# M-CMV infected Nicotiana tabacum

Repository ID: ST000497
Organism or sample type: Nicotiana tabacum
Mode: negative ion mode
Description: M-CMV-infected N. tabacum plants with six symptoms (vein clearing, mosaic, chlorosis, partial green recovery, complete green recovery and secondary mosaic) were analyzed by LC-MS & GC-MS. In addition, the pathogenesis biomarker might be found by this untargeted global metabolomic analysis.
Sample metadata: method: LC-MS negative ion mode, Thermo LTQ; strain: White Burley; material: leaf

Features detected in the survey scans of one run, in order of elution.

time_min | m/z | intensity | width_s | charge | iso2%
6.21 | 804.6 | 3.7e3 | 3 | - | -
6.21 | 381.5 | 3.5e3 | 3 | 1 | -
6.21 | 339.6 | 3.1e3 | 2 | - | -
6.21 | 683.5 | 2.8e3 | 2 | - | -
6.21 | 399.2 | 2.7e3 | 6 | - | -
6.21 | 282.7 | 2.6e3 | 3 | - | -
6.21 | 427.1 | 1.9e3 | 3 | - | -
6.21 | 412.7 | 1.3e3 | 2 | - | -
6.21 | 340.5 | 1.3e3 | 4 | - | -
6.21 | 323.5 | 1.3e3 | 4 | - | -
6.21 | 235.2 | 1.3e3 | 18 | - | -
6.21 | 905.1 | 1.2e3 | 7 | - | -
6.21 | 307.4 | 1.1e3 | 5 | - | -
6.21 | 919.3 | 1.1e3 | 4 | - | -
6.21 | 209.1 | 1.1e3 | 4 | - | -
6.21 | 244.3 | 1.0e3 | 2 | - | -
6.21 | 261.3 | 6.8e2 | 4 | - | -
6.22 | 821.7 | 6.2e3 | 4 | 1 | -
6.22 | 392.1 | 5.3e3 | 4 | - | -
6.22 | 389.0 | 4.4e3 | 3 | - | -
6.22 | 367.4 | 4.1e3 | 3 | - | -
6.22 | 829.7 | 3.9e3 | 3 | - | -
6.22 | 355.2 | 3.7e3 | 3 | - | -
6.22 | 587.6 | 3.7e3 | 6 | - | -
6.22 | 957.4 | 2.9e3 | 5 | - | -
6.22 | 794.9 | 2.9e3 | 3 | - | -
6.22 | 641.6 | 2.9e3 | 3 | - | -
6.22 | 638.9 | 2.5e3 | 1 | - | -
6.22 | 421.4 | 2.5e3 | 4 | - | -
6.22 | 965.0 | 2.4e3 | 4 | - | -
6.22 | 971.7 | 2.2e3 | 6 | 1 | -
6.22 | 962.3 | 1.8e3 | 3 | - | -
6.22 | 233.2 | 1.8e3 | 4 | - | -
6.22 | 456.9 | 1.7e3 | 4 | - | -
6.22 | 715.9 | 1.7e3 | 3 | - | -
6.22 | 987.9 | 1.7e3 | 4 | - | -
6.22 | 429.2 | 1.5e3 | 8 | - | -
6.22 | 900.7 | 1.4e3 | 5 | - | -
6.22 | 800.9 | 1.3e3 | 4 | - | -
6.22 | 395.4 | 1.2e3 | 4 | - | -
